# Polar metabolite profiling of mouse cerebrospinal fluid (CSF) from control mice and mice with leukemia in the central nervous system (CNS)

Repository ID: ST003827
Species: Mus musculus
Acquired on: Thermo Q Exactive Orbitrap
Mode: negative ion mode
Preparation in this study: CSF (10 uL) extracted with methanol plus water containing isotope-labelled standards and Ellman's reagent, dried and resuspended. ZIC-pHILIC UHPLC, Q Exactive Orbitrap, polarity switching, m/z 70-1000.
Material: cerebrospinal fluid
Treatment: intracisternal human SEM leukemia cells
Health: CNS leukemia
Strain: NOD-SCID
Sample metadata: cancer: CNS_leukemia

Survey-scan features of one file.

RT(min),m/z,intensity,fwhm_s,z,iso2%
8.29,321.986,7.1e5,3,-,-
8.29,260.993,6.6e5,3,-,-
8.30,86.025,3.7e6,30,-,-
8.30,126.020,3.4e6,38,-,-
8.30,353.090,2.7e6,10,-,-
8.30,335.016,1.4e6,15,-,-
8.30,83.014,1.3e6,25,-,-
8.30,157.037,8.9e5,17,-,-
8.30,334.068,7.7e5,7,-,-
8.30,586.993,5.5e5,3,-,-
8.30,417.068,4.7e5,5,-,-
8.32,394.081,4.2e6,10,1,-
8.32,81.046,1.8e6,32,-,-
8.32,110.025,1.7e6,41,-,-
8.32,173.082,1.6e6,10,-,-
8.32,396.971,1.5e6,6,-,-
8.32,273.062,1.2e6,17,-,-
8.32,407.084,9.2e5,5,-,-
8.32,320.063,8.8e5,12,-,-
8.32,333.084,6.6e5,17,-,-
8.32,125.036,6.4e5,22,-,-
8.32,73.029,6.0e5,13,-,-
8.32,328.014,5.9e5,13,-,-
8.32,229.987,5.1e5,9,-,-
8.32,224.763,4.9e5,4,-,-
8.32,122.071,4.7e5,10,-,-
8.32,243.062,4.6e5,11,-,-
8.34,249.062,9.8e5,43,-,-
8.34,352.094,6.7e5,10,-,-
8.35,181.072,5.7e6,11,-,-
8.35,291.072,5.3e6,16,1,-
8.35,82.030,5.0e6,33,-,-
8.35,163.018,4.0e6,14,-,-
8.35,123.056,2.0e6,67,-,-
8.35,334.057,1.5e6,10,-,-
8.35,162.969,1.3e6,17,-,-
8.35,271.960,1.1e6,10,-,-
8.35,222.765,8.5e5,5,-,-
8.35,163.012,8.1e5,6,-,-
8.35,102.028,6.1e5,16,-,-
8.35,411.069,5.8e5,8,-,-
8.35,255.233,5.2e5,6,-,-
8.35,247.094,4.6e5,6,-,-
8.37,259.985,2.2e6,3,-,-
8.37,276.988,9.3e5,3,-,-
8.37,558.998,8.7e5,3,-,-
8.38,366.087,2.1e6,13,-,-
8.38,204.088,1.7e6,21,-,-
8.38,174.013,1.3e6,29,-,-
8.38,248.046,1.2e6,8,-,-
8.38,257.078,1.0e6,30,-,-
8.38,386.095,7.5e5,6,-,-
8.38,325.095,7.1e5,10,-,-
8.38,154.051,6.0e5,21,-,-
8.38,250.046,5.8e5,5,-,-
8.38,295.048,5.0e5,5,-,-
8.40,269.962,1.0e6,10,-,-
8.40,373.070,4.9e6,8,1,-
8.40,287.052,8.4e5,10,-,-
8.40,142.917,7.9e5,10,-,-
8.40,261.073,7.8e5,10,-,-
8.40,142.015,5.9e5,13,-,-
8.40,229.959,4.8e5,6,-,-
8.40,195.030,4.7e5,10,-,-
8.42,315.036,7.4e5,11,-,-
8.42,396.971,5.2e5,5,-,-
8.43,219.051,4.0e6,13,-,-
8.43,345.075,3.8e6,8,-,-
8.43,80.917,2.7e6,19,-,-
8.43,157.062,1.7e6,13,-,-
8.43,393.082,1.5e6,16,-,-
8.43,121.041,1.4e6,67,-,-
8.43,280.978,1.3e6,7,-,-
8.43,282.976,1.3e6,6,-,-
8.43,262.062,1.2e6,17,-,-
8.43,156.002,8.5e5,19,-,-
8.43,546.958,8.4e5,14,-,-
8.43,344.079,8.1e5,7,-,-
8.43,184.025,5.7e5,6,-,-
8.43,228.052,5.4e5,5,-,-
8.43,297.047,5.2e5,5,-,-
8.43,289.057,5.1e5,5,-,-
8.43,276.073,4.6e5,14,-,-
8.46,309.053,4.7e6,20,-,-
8.46,109.041,3.7e6,13,-,-
8.46,78.919,2.8e6,17,-,-
8.46,335.063,2.7e6,5,-,-
8.46,162.969,1.5e6,6,-,-
8.46,403.111,1.4e6,11,1,-
8.46,294.083,1.4e6,8,-,-
8.46,217.049,1.1e6,10,-,-
8.46,287.041,8.4e5,5,-,-
8.46,369.081,6.7e5,6,-,-
8.46,202.049,6.4e5,6,-,-
8.46,375.086,6.3e5,11,-,-
8.46,140.919,6.1e5,11,-,-
8.46,241.036,6.1e5,5,-,-
8.46,401.037,6.1e5,8,-,-
8.46,353.036,5.3e5,5,-,-
8.46,255.233,4.7e5,5,-,-
8.48,331.054,2.4e6,10,1,-
8.48,212.057,1.5e6,11,-,-
8.48,371.029,1.1e6,12,-,-
8.48,367.100,9.7e5,8,-,-
8.48,250.057,7.6e5,9,-,-
8.48,367.089,7.4e5,10,-,-
8.48,357.047,4.7e5,13,-,-
8.48,451.090,4.7e5,3,-,-
8.51,291.084,4.8e6,17,1,-
8.51,211.002,2.7e6,13,-,-
8.51,163.081,2.6e6,8,-,-
8.51,213.982,1.9e6,70,-,-
8.51,245.044,1.7e6,7,-,-
8.51,242.951,1.6e6,14,-,-
8.51,103.000,1.6e6,6,-,-
8.51,163.037,1.6e6,6,-,-
8.51,246.062,1.6e6,13,-,-
8.51,166.033,1.2e6,8,-,-
8.51,279.040,1.1e6,14,-,-
8.51,302.052,9.9e5,16,-,-
8.51,293.069,9.8e5,13,-,-
8.51,231.031,6.7e5,5,-,-
8.51,355.070,6.1e5,5,-,-
8.51,301.067,5.7e5,8,-,-
8.51,340.068,5.5e5,3,-,-
8.51,417.068,5.2e5,3,-,-
8.54,339.074,5.4e6,10,1,8
8.54,135.020,4.5e6,11,-,-
8.54,320.999,2.6e6,11,-,-
8.54,214.956,2.6e6,10,-,-
8.54,216.954,2.5e6,11,-,-
8.54,337.088,2.0e6,6,-,-
8.54,353.019,2.0e6,8,-,-
8.54,418.996,1.9e6,17,1,-
8.54,361.078,1.6e6,3,-,-
8.54,244.949,1.5e6,13,-,-
8.54,351.003,1.3e6,14,-,-
8.54,226.013,1.1e6,5,-,-
8.54,279.073,8.0e5,16,-,-
8.54,247.027,7.1e5,5,-,-
8.56,515.035,3.0e6,13,-,-
8.56,506.981,2.2e6,15,1,-
8.56,331.088,1.1e6,8,-,-
8.56,517.052,7.5e5,8,-,-
8.56,461.062,4.9e5,6,-,-
8.56,135.023,5.0e6,19,-,-
8.56,135.041,2.1e6,11,-,-
8.56,343.034,1.7e6,10,-,-
8.56,215.068,1.5e6,10,-,-
8.56,391.001,1.4e6,9,-,-
8.56,325.024,1.2e6,10,-,-
8.56,338.077,1.1e6,12,-,-
8.56,322.078,7.4e5,5,-,-
8.56,231.051,6.5e5,5,-,-
8.56,351.016,6.5e5,5,-,-
8.56,295.048,5.7e5,6,-,-
8.56,357.068,5.6e5,5,-,-
8.56,353.037,5.2e5,5,-,-
8.58,431.051,3.5e6,6,-,-
8.58,489.057,1.4e6,6,-,-
8.58,279.066,7.7e5,11,-,-
8.59,396.961,5.9e6,3,-,-
8.59,229.976,4.3e6,21,-,-
8.59,349.040,3.5e6,15,-,-
8.59,335.073,3.4e6,5,-,-
8.59,316.991,2.5e6,13,-,-
8.59,103.007,2.3e6,16,-,-
8.59,300.066,2.2e6,9,-,-
8.59,279.069,2.1e6,13,-,-
8.59,277.038,1.4e6,5,-,-
8.59,338.051,1.3e6,5,-,-
8.59,371.010,1.1e6,6,-,-
8.59,345.068,1.0e6,6,-,-
8.59,351.056,9.9e5,10,-,-
8.59,103.032,9.0e5,10,-,-
8.59,247.063,8.8e5,5,-,-
8.59,308.981,8.8e5,5,-,-
8.59,301.078,8.5e5,6,-,-
8.59,310.057,8.5e5,15,-,-
8.59,426.937,7.4e5,5,-,-
8.59,419.064,7.3e5,5,-,-
8.59,475.075,6.9e5,8,-,-
8.59,390.107,6.6e5,3,-,-
8.59,507.081,6.2e5,3,-,-
8.59,413.093,5.4e5,5,-,-
8.59,276.988,5.3e5,5,-,-
8.59,334.078,5.3e5,5,-,-
8.62,134.989,6.0e6,11,-,-
8.62,295.013,5.7e6,7,-,-
8.62,263.058,4.9e6,25,1,-
8.62,163.034,3.8e6,16,-,-
8.62,355.052,3.4e6,14,1,-
8.62,329.062,2.1e6,10,-,-
8.62,343.052,1.8e6,7,-,-
8.62,135.011,1.5e6,13,-,-
8.62,394.009,1.3e6,32,1,-
8.62,516.037,1.2e6,13,-,-
8.62,331.078,1.0e6,6,-,-
8.62,283.987,1.0e6,5,-,-
8.62,455.116,9.3e5,3,-,-
8.62,192.052,9.2e5,6,-,-
8.62,247.027,9.2e5,5,-,-
8.62,396.972,8.7e5,11,-,-
8.62,230.067,8.2e5,10,-,-
8.62,228.052,7.8e5,6,-,-
8.62,273.073,7.4e5,11,-,-
8.62,248.078,7.3e5,5,-,-
8.62,304.068,7.2e5,8,-,-
8.62,292.075,6.9e5,5,-,-
8.62,432.052,6.7e5,8,-,-
8.62,365.074,6.5e5,5,-,-
8.62,366.014,6.0e5,5,-,-
8.62,229.036,5.4e5,5,-,-
8.62,253.047,5.4e5,5,-,-
8.63,343.089,6.1e5,6,-,-
8.64,293.099,2.6e6,22,-,-
8.64,307.067,2.4e6,30,-,-
8.64,185.009,2.2e6,24,-,-
8.64,347.062,1.5e6,10,-,-
8.64,275.054,9.7e5,5,-,-
8.64,322.049,8.9e5,16,-,-
8.64,503.071,8.9e5,10,-,-
8.64,433.099,8.2e5,5,-,-
8.64,439.110,7.2e5,5,-,-
8.64,222.062,7.1e5,5,-,-
8.64,346.079,6.0e5,10,-,-
8.64,447.059,5.9e5,3,-,-
8.64,483.044,5.5e5,5,-,-
8.66,286.057,1.1e6,8,-,-
8.66,326.073,9.5e5,10,-,-
8.66,315.094,7.8e5,10,-,-
8.67,155.012,4.1e6,14,-,-
8.67,262.057,1.9e6,9,-,-
8.67,354.068,1.5e6,6,-,-
8.67,232.046,1.2e6,5,-,-
8.67,238.049,9.2e5,6,-,-
8.67,249.062,7.7e5,11,-,-
8.67,271.046,7.5e5,5,-,-
8.67,531.066,7.4e5,13,-,-
8.67,366.971,5.6e5,6,-,-
8.69,311.062,5.2e6,5,1,-
8.69,135.071,2.9e6,11,-,-
8.69,215.020,1.4e6,6,-,-
8.69,351.094,1.2e6,13,-,-
8.69,261.073,1.2e6,4,-,-
8.69,242.062,1.0e6,5,-,-
8.69,307.033,1.0e6,19,-,-
8.69,255.028,8.3e5,9,-,-
8.69,317.052,7.0e5,5,-,-
8.69,325.067,6.1e5,5,-,-
8.69,350.054,5.5e5,8,-,-
8.69,306.084,4.8e5,3,-,-
8.69,417.068,4.8e5,5,-,-
8.69,290.069,4.7e5,3,-,-
8.69,247.995,4.7e5,5,-,-
8.71,331.068,1.6e6,13,-,-
8.71,469.030,1.4e6,6,1,-
8.71,361.058,8.0e5,11,-,-
8.71,441.035,7.9e5,6,-,-
8.71,353.090,7.7e5,6,-,-
8.72,316.068,5.2e6,9,1,-
8.72,321.046,4.1e6,18,-,-
8.72,351.075,4.0e6,8,1,-
8.72,362.054,2.5e6,7,1,-
8.72,132.868,2.2e6,6,-,-
8.72,334.058,1.9e6,6,-,-
8.72,350.079,1.6e6,8,-,-
8.72,467.086,1.2e6,11,-,-
8.72,322.086,1.2e6,11,-,-
8.72,253.056,1.1e6,6,-,-
8.72,241.036,1.1e6,8,-,-
8.72,222.765,1.1e6,7,-,-
8.72,497.025,1.1e6,8,1,-
8.72,237.050,1.0e6,9,-,-
8.72,82.030,9.9e5,6,-,-
8.72,397.080,9.7e5,5,-,-
8.72,542.045,9.2e5,6,-,-
8.72,491.084,8.9e5,5,-,-
8.72,289.029,8.8e5,6,-,-
8.72,423.024,8.7e5,6,-,-
8.72,481.101,6.6e5,10,-,-
8.72,478.089,6.3e5,6,-,-
8.72,451.090,6.1e5,5,-,-
8.72,367.069,6.1e5,3,-,-
8.72,352.057,5.3e5,5,-,-
8.72,377.037,4.8e5,6,-,-
8.74,378.073,3.0e6,10,-,-
8.75,88.040,4.5e6,25,-,-
8.75,144.006,2.8e6,6,-,-
8.75,156.043,2.5e6,25,-,-
8.75,323.079,2.4e6,9,-,-
8.75,375.999,2.3e6,6,1,-
8.75,465.070,1.7e6,8,-,-
8.75,144.976,1.5e6,10,-,-
8.75,255.015,1.5e6,14,-,-
8.75,72.943,1.5e6,21,-,-
8.75,218.030,1.2e6,6,-,-
8.75,249.025,9.1e5,6,-,-
8.75,425.075,8.3e5,6,-,-
8.75,434.076,8.1e5,5,-,-
8.75,364.070,7.7e5,6,-,-
8.75,378.050,7.3e5,5,-,-
8.75,387.058,7.2e5,11,-,-
8.75,359.062,7.0e5,13,-,-
8.75,273.073,6.7e5,6,-,-
8.75,236.078,6.6e5,8,-,-
8.75,345.047,6.5e5,8,-,-
8.75,424.100,6.4e5,5,-,-
8.75,263.089,5.9e5,5,-,-
8.75,307.989,5.5e5,5,-,-
8.77,316.036,1.7e6,6,-,-
8.77,406.068,4.9e6,7,-,-
8.77,160.025,4.0e6,21,-,-
8.77,145.001,3.8e6,10,-,-
8.77,145.026,3.5e6,6,-,-
8.77,145.029,3.1e6,11,-,-
8.77,353.073,2.5e6,29,1,-
8.77,389.054,2.5e6,7,-,-
8.77,319.068,2.1e6,11,-,-
8.77,479.085,2.1e6,6,1,-
8.77,288.041,1.9e6,5,-,-
8.77,333.064,1.8e6,13,1,-
8.77,72.993,1.2e6,13,-,-
8.77,382.072,1.2e6,3,-,-
8.77,495.080,1.2e6,13,-,-
8.77,118.015,1.1e6,11,-,-
8.77,145.254,1.1e6,11,-,-
8.77,408.083,1.1e6,8,-,-
8.77,391.069,9.8e5,5,-,-
8.77,320.063,9.5e5,11,-,-
8.77,250.057,9.3e5,5,-,-
8.77,377.054,9.2e5,5,-,-
8.77,392.064,8.1e5,6,-,-
8.77,429.033,7.6e5,5,-,-
8.77,388.058,6.3e5,5,-,-
8.77,293.069,6.2e5,3,-,-
8.77,339.058,6.2e5,5,-,-
8.77,463.055,6.2e5,5,-,-
8.77,381.086,5.7e5,5,-,-
8.77,290.088,5.7e5,6,-,-
8.77,391.054,5.6e5,5,-,-
8.77,277.944,5.5e5,5,-,-
8.77,349.058,5.1e5,6,-,-
8.77,457.044,5.1e5,5,-,-
8.77,405.085,4.8e5,3,-,-
8.79,299.022,8.3e5,6,-,-
8.80,240.065,1.6e6,14,-,-
8.80,245.039,1.2e6,5,-,-
8.80,305.015,1.2e6,5,-,-
8.80,369.047,1.1e6,6,-,-
8.80,222.992,1.0e6,8,-,-
8.80,423.060,9.1e5,13,-,-
8.80,344.031,9.1e5,8,-,-
8.80,290.041,7.2e5,9,-,-
8.80,449.075,6.4e5,8,-,-
8.80,407.084,6.4e5,13,-,-
8.80,501.129,6.1e5,3,-,-
8.80,410.083,6.0e5,5,-,-
8.80,405.048,5.3e5,5,-,-
8.82,345.028,3.8e6,9,-,-
8.82,434.063,2.3e6,7,-,-
8.83,427.074,4.1e6,9,1,-
8.83,118.051,3.4e6,19,-,-
8.83,145.003,3.2e6,13,-,-
8.83,145.045,1.8e6,10,-,-
8.83,145.039,1.5e6,10,-,-
8.83,390.049,1.3e6,10,-,-
8.83,395.084,1.1e6,10,-,-
8.83,477.070,9.8e5,5,-,-
8.83,523.076,8.3e5,5,-,-
8.83,438.079,8.0e5,5,-,-
8.83,306.084,5.1e5,5,-,-
8.85,355.052,1.6e6,12,-,-
8.85,485.079,1.3e6,10,-,-
8.85,112.988,9.9e5,8,-,-
8.85,420.059,9.4e5,5,-,-
8.85,378.049,8.0e5,5,-,-
8.85,485.037,7.0e5,5,-,-
8.85,248.049,6.3e5,8,-,-
8.85,421.063,5.8e5,5,-,-
8.85,226.018,5.5e5,5,-,-
8.88,214.997,3.8e6,14,-,-
8.88,220.046,2.8e6,11,-,-
8.88,154.993,2.3e6,24,-,-
8.88,188.057,1.8e6,8,-,-
8.88,163.074,1.7e6,10,-,-
8.88,333.028,1.4e6,10,-,-
8.88,134.865,1.3e6,11,-,-
8.88,172.025,1.3e6,27,-,-
8.88,431.064,9.9e5,6,-,-
8.88,307.056,9.5e5,13,-,-
8.88,166.039,9.2e5,6,-,-
8.88,289.029,6.3e5,6,-,-
8.88,371.062,5.9e5,5,-,-
8.88,447.059,5.7e5,5,-,-
8.88,346.031,4.8e5,10,-,-
8.90,412.074,5.7e5,8,-,-
8.91,135.025,2.7e6,8,-,-
8.91,361.023,2.5e6,5,1,-
8.91,378.037,2.4e6,4,-,-
